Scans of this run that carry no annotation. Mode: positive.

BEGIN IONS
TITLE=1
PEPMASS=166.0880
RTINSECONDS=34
81.0328 99
85.9523 63
103.0574 79
107.0500 63
120.0787 999
131.0506 79
149.0614 123
154.0170 104
154.0754 101
160.9885 55
166.0861 681
END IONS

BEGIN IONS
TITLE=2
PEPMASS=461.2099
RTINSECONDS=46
113.0599 47
121.1000 67
170.0568 47
177.0829 72
219.1164 78
223.0687 53
241.0153 75
242.1031 999
243.1053 142
246.9483 72
261.0991 109
268.0518 58
285.2043 64
287.0028 106
306.8932 47
310.1516 70
326.8372 70
331.1266 67
350.0425 58
354.0279 92
382.8432 70
400.9330 58
403.1027 67
409.0508 67
414.1021 75
435.8180 50
436.0088 45
445.1279 89
END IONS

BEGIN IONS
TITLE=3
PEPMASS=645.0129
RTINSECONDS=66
214.9807 689
262.0696 586
272.9903 689
276.0589 655
306.8490 861
306.9084 999
331.9167 827
363.8484 586
366.8883 792
369.0129 689
391.1315 895
411.0567 930
432.0062 999
435.9491 861
443.0323 586
451.0652 861
471.4583 895
485.9909 999
510.0872 620
576.9406 586
611.2870 689
620.9428 586
END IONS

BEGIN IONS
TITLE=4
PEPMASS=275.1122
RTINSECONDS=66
179.8489 63
208.0630 86
215.0488 51
221.0425 86
231.0861 70
234.9327 86
234.9523 86
249.0165 120
257.1999 67
258.0585 73
275.1105 999
END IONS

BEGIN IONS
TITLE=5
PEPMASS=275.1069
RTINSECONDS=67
84.9596 86
120.0819 102
171.1426 73
200.0687 86
209.9507 63
212.1233 115
215.0000 92
217.8699 129
229.9386 53
250.9410 79
259.1149 69
264.0299 86
269.0367 96
275.1078 999
END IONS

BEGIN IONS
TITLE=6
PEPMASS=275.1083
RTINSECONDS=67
145.9619 79
149.1285 76
164.0257 69
182.9717 93
182.9904 69
192.9207 130
208.9201 172
210.9948 79
215.8941 144
222.9700 151
228.9782 89
232.9939 76
259.1086 69
275.1075 999
END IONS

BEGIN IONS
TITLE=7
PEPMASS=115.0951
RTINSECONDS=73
98.0142 388
115.0920 999
END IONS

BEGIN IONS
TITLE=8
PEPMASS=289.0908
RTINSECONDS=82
85.1013 85
141.0733 52
147.0559 69
176.9624 62
189.0450 72
203.0594 118
228.2764 69
231.0813 88
233.0597 104
241.0187 78
244.0594 59
247.0648 88
248.9059 82
263.2835 189
270.0031 95
271.2024 62
283.0508 72
289.0890 999
END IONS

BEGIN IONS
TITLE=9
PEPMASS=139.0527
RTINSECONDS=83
88.9921 68
100.9909 68
113.0349 211
119.0015 68
120.0433 81
124.0067 78
126.0436 308
126.9583 71
127.0639 71
127.9721 58
135.0460 120
139.0530 999
END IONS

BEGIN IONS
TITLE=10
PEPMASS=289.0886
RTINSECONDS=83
109.0665 63
163.9756 69
171.0347 63
199.0672 83
207.0643 73
218.0373 165
222.9078 99
227.1974 83
231.0824 268
250.9319 76
251.0788 83
261.0542 136
263.9019 60
276.9916 139
289.0896 999
END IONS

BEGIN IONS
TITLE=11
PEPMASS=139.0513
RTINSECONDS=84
95.9781 105
102.9447 69
111.9662 101
113.0394 119
116.9739 65
119.0032 94
135.0544 213
135.9731 108
137.0164 94
139.0500 999
END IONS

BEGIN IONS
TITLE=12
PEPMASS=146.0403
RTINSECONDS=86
126.0438 259
127.0445 116
128.9525 60
141.0446 113
142.0433 98
146.0412 999
END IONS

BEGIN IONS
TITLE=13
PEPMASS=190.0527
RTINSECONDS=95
117.0517 71
127.0791 54
150.1885 45
162.0545 362
163.0263 64
163.0570 142
165.9605 71
167.9763 66
169.0620 40
190.0498 999
END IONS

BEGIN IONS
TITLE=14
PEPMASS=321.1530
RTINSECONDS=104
100.9862 38
130.0448 64
136.0791 83
154.9451 62
174.0264 55
190.9898 74
207.1347 64
222.0025 57
251.0767 62
303.0935 112
303.1381 684
304.1493 105
305.1501 64
319.1384 162
321.1519 999
END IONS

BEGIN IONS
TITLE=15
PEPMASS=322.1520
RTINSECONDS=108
136.0763 48
164.0752 44
234.1157 77
238.8565 60
277.0943 77
303.1016 48
303.1429 999
304.1428 285
314.6668 53
END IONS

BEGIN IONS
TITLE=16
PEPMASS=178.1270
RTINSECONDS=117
91.0565 599
118.9993 679
119.0492 999
119.1254 340
133.9977 500
143.0738 679
153.9358 460
159.1319 579
END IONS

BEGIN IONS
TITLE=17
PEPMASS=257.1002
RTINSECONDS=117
84.0821 68
116.9717 73
126.0989 114
143.1219 68
152.9973 70
171.0056 73
189.1216 60
190.8982 73
199.0507 55
207.0350 47
207.0520 68
221.1215 60
234.9508 49
240.0961 78
241.1622 91
242.0668 117
251.0260 68
254.9933 52
257.1013 999
END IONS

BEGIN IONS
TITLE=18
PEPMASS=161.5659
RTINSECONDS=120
122.0394 255
126.0452 999
139.0495 609
145.0158 305
148.0597 907
151.0545 255
159.9703 163
END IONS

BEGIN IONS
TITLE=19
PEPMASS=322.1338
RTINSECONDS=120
135.0332 64
137.0358 104
151.0531 61
181.0712 48
181.0968 85
192.9896 59
209.0383 56
251.0800 45
251.0978 69
262.1386 67
269.1651 102
277.0981 83
279.9744 43
303.1438 203
304.1163 69
305.1437 64
320.1414 999
322.1293 240
END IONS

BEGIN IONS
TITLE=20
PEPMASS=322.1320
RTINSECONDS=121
149.0163 20
149.0544 16
157.0196 17
163.0270 19
171.1456 17
181.0401 14
182.0826 16
207.0510 25
216.9628 21
218.0965 21
237.0179 21
251.0825 13
257.1457 20
259.0686 17
262.1353 122
263.1348 32
276.0918 13
280.0145 21
292.1424 16
301.0575 19
303.1414 56
304.1133 15
305.1228 26
307.1354 14
316.0630 11
319.1359 44
320.1412 999
END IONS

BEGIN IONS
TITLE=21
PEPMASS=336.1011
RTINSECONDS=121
145.0177 165
158.0853 193
171.9999 131
172.9655 117
176.9829 145
177.0407 351
181.0445 310
185.0832 214
188.0830 152
189.0430 248
193.0214 434
199.0332 152
206.0759 220
207.0550 241
218.0090 138
223.0348 207
233.0676 110
243.0890 117
248.0875 110
251.0788 407
255.0711 110
265.0966 152
271.0914 193
277.0962 165
293.0693 117
307.0093 220
317.0488 117
317.1216 172
318.0984 165
318.1740 234
320.2832 193
326.9933 165
331.2151 172
334.1319 565
336.1047 999
END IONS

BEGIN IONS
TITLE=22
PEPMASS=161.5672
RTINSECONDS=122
84.0166 122
99.9683 83
100.9931 131
113.0343 54
117.0722 70
118.9943 61
122.0430 99
125.9536 54
126.0430 83
135.0469 215
137.0088 83
139.0521 999
139.9862 80
145.0151 61
148.0557 314
157.9940 70
END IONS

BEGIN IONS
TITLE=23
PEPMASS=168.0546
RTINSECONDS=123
82.0221 32
84.9599 109
90.9455 16
113.0372 20
114.9693 16
119.0019 24
122.0441 24
125.9849 20
126.0435 157
135.0489 47
139.0514 183
142.0639 14
143.9993 24
144.9705 19
145.0183 33
148.0547 109
150.9942 14
155.0493 52
163.0270 44
168.0541 999
END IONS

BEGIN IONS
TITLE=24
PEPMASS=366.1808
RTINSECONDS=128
95.0834 152
155.0558 183
171.1387 140
177.0450 110
180.0996 116
183.9856 146
185.0254 158
188.0692 116
192.1244 158
194.0771 164
214.2162 134
231.1055 104
249.0540 183
256.1400 110
260.1842 158
265.1571 170
266.1330 97
267.8628 116
275.8983 97
288.9495 104
291.1999 152
309.0089 225
312.9549 213
339.2150 122
340.1271 164
344.0052 146
347.1687 999
348.1689 341
361.1649 122
364.1600 420
366.1781 804
END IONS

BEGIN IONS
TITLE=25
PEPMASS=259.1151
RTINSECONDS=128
133.0984 62
153.0224 54
155.0326 90
161.0643 126
189.9937 77
198.1130 67
202.8729 75
208.0260 64
233.0509 75
241.0829 72
259.1161 999
END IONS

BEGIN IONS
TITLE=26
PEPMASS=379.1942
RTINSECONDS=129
115.9570 149
165.0388 215
179.0257 215
183.0786 173
207.0906 256
222.0229 305
225.0266 173
227.1899 215
233.0995 272
239.1464 264
253.0892 140
271.1321 223
277.0166 190
289.7989 182
299.1195 157
303.1402 165
331.1315 149
351.7311 157
354.7803 149
356.0465 173
357.0146 248
360.1317 198
361.1426 999
362.1473 149
377.1488 430
377.1843 454
END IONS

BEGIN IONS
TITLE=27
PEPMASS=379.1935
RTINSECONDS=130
130.0662 72
161.9156 72
195.1197 63
202.8641 66
212.1282 48
227.2113 104
245.8907 78
248.0873 57
253.1028 107
261.8751 75
275.0970 48
300.0499 113
304.1037 101
310.8888 89
320.1814 101
330.8866 69
333.1425 75
337.8783 63
339.8630 146
340.9617 83
357.1921 78
360.1847 57
361.1439 292
362.1561 69
363.9927 69
377.1406 224
377.1964 83
379.1941 999
END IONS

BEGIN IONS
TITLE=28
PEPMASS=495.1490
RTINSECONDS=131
103.0760 56
183.0791 46
183.1157 54
191.0396 51
204.9471 64
223.0191 56
230.1198 51
239.0810 59
240.0560 51
240.0894 72
250.8148 70
265.1074 59
283.1042 107
317.8594 56
327.1514 72
357.6729 43
375.1985 134
376.2014 83
413.1843 75
415.2374 62
428.1732 67
433.0324 67
437.0441 64
437.1888 72
437.4732 91
474.9943 70
485.8134 89
493.1442 48
493.1842 54
495.1461 999
END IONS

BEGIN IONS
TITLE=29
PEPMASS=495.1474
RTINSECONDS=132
120.0879 42
131.0114 27
157.0302 44
183.1139 27
185.0487 34
216.1051 37
231.0538 30
239.0851 53
242.9178 40
245.1525 29
259.1131 37
271.0527 38
275.0928 30
276.1685 29
277.0847 31
285.1122 39
285.8879 39
312.1602 29
331.1000 31
342.9958 30
363.1342 40
375.1942 75
395.0613 42
402.7531 48
423.7330 33
445.2962 39
450.9887 38
454.1552 31
466.8176 38
467.9811 38
475.0400 29
488.8171 30
492.1617 36
493.1598 108
493.2096 42
495.1505 999
END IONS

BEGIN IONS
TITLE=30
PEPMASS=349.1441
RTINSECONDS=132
103.0394 681
157.1219 454
209.0869 386
210.9506 545
216.0825 454
224.1376 477
227.0081 431
227.2009 409
231.0892 681
234.1088 522
234.1469 636
241.0168 386
246.0684 613
247.0274 431
260.0326 431
261.1316 999
271.1842 454
291.1387 431
294.9619 659
309.0094 522
311.0498 636
317.1221 431
324.1276 613
329.1208 454
339.0817 431
347.1677 704
END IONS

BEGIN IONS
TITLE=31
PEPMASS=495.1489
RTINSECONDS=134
145.0998 34
170.0530 53
183.0750 104
202.9661 38
205.0470 38
213.0307 59
214.0761 53
217.0673 57
223.1185 40
247.9441 40
251.0786 61
261.0305 36
274.1296 36
299.1642 51
318.6687 55
320.1541 34
326.1511 38
336.1934 57
339.2077 38
348.0466 38
357.0817 36
364.1782 68
375.2010 229
401.0884 66
414.4922 59
416.7461 38
426.0832 42
431.1745 83
433.1774 63
451.3112 36
475.2839 42
479.8215 57
495.1458 999
END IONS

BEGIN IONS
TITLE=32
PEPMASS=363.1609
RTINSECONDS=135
146.0370 15
155.9722 16
166.0865 16
179.9787 17
183.0788 17
194.1847 17
194.9143 11
197.0894 18
199.0648 20
203.0259 18
207.0552 27
223.0900 10
227.1049 13
231.0813 10
234.1256 10
239.1372 13
251.0818 10
259.0272 15
268.0982 14
268.1260 19
280.9681 11
291.0501 22
303.0484 13
304.1268 11
305.1607 152
314.9150 13
317.1393 17
323.2242 10
339.2203 17
345.1680 13
347.1638 19
348.1644 16
358.1361 10
361.1953 15
361.3843 12
363.1621 999
END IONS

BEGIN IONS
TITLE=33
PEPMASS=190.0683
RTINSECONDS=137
107.0167 21
113.0334 17
114.9714 14
115.0120 24
117.0389 38
126.0441 68
128.0473 13
135.0473 14
139.0520 84
139.9849 16
144.0398 11
145.0163 43
146.0377 11
146.0564 45
147.0411 68
155.0448 21
160.9716 21
161.0649 275
163.0270 55
168.0538 51
177.0443 15
178.0494 14
179.0007 19
180.0127 17
181.0421 15
190.0679 999
END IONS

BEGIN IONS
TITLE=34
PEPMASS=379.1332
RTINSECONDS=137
163.0300 10
189.0451 16
207.0532 11
210.9751 13
251.0780 23
261.1302 12
265.0999 17
277.0949 11
319.1359 210
320.1432 30
321.1415 24
337.0847 11
338.1427 12
376.8194 14
377.1421 999
379.1325 427
END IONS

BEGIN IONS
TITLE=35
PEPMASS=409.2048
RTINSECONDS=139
167.8581 31
185.0506 69
202.0885 57
219.0025 47
227.1768 34
228.9855 64
231.1153 28
248.0386 42
250.1347 31
273.9984 51
277.0883 34
305.3582 42
309.0906 26
315.1116 28
326.1247 31
339.2022 29
343.9824 31
357.2346 34
360.0753 44
361.9734 49
365.0649 46
365.1383 49
366.1660 46
374.9420 29
385.0836 34
388.8756 26
391.1457 46
391.1913 531
392.1962 157
393.1991 33
394.1564 33
394.2585 34
402.6631 49
406.1371 36
407.1855 235
409.2049 999
END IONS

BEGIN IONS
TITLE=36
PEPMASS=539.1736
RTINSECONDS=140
87.0462 33
142.9358 33
177.1108 39
221.0765 27
229.1162 23
267.1258 44
277.0981 45
300.0008 41
300.1740 30
313.1974 35
317.0844 39
335.0704 28
337.0396 26
338.1720 39
339.0959 23
345.1421 49
360.0349 27
360.8338 27
365.1065 23
370.9196 54
398.1234 30
419.2222 78
420.2317 37
437.1699 41
438.2549 28
439.2344 32
456.1600 28
461.2198 26
467.5513 36
471.0869 42
484.4272 41
490.0789 26
502.4943 30
537.1219 32
537.1922 103
539.1697 999
END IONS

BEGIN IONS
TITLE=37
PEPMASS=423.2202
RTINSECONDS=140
81.0667 51
96.0530 46
155.0875 62
159.0046 35
170.0502 38
173.1033 62
229.0141 62
255.0335 42
263.1595 29
271.1231 64
276.9661 31
286.1758 44
290.0879 40
303.1472 42
324.1138 44
329.1411 55
331.2122 36
348.8919 58
349.1635 44
357.2076 35
375.1255 47
376.0590 53
386.2408 35
405.1701 133
406.2018 51
407.1810 35
420.2211 69
421.1756 29
421.2267 77
421.7191 49
423.2181 999
END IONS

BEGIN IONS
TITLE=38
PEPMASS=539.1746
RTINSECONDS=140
97.0979 26
113.9686 26
127.0599 21
199.0944 29
200.0974 28
228.9121 31
239.0909 32
275.9888 33
289.1055 21
314.1895 26
373.0753 26
385.1293 27
391.1881 35
393.2010 22
402.4019 21
404.2165 23
419.2234 59
423.1683 22
426.5173 27
437.2346 113
441.2778 25
458.9169 26
460.1486 23
460.2356 31
474.9268 23
479.4853 26
482.2631 34
495.8360 25
500.0002 24
506.8530 25
517.0288 39
521.2260 22
537.1197 23
537.1643 40
537.2089 96
539.1736 999
END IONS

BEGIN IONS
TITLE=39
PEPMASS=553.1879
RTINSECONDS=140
125.0005 77
143.0823 56
144.0903 68
175.0707 58
182.0871 54
195.0542 54
200.1057 77
202.0825 66
205.0983 54
211.0228 66
225.0494 70
250.9483 58
260.1161 50
274.0635 100
289.1370 62
343.0297 95
351.0282 66
387.1097 50
396.1598 50
409.1422 77
421.1126 68
437.2599 70
438.2412 54
439.0349 62
445.9622 58
457.9678 58
465.7435 60
473.2006 151
491.3390 62
492.5270 70
497.3396 56
525.1932 66
537.2709 87
551.0922 50
551.1876 129
553.1931 999
END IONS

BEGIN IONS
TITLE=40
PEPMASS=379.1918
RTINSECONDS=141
132.0024 47
175.0607 64
178.0492 45
191.9705 45
192.9705 45
227.1997 66
231.1032 49
260.1110 68
261.1472 74
286.0680 43
315.1801 60
319.1390 175
321.1432 40
322.0764 43
323.1887 38
337.2081 51
347.1674 53
349.0705 32
355.4175 51
359.2213 34
360.0684 55
367.0012 41
368.0628 53
377.1409 456
379.1953 999
END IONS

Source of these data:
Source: Homo sapiens
MS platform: maXis
Study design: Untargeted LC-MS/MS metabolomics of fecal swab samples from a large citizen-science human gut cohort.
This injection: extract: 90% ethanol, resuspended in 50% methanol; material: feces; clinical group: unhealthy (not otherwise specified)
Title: AmericanGut3K dataset
MassIVE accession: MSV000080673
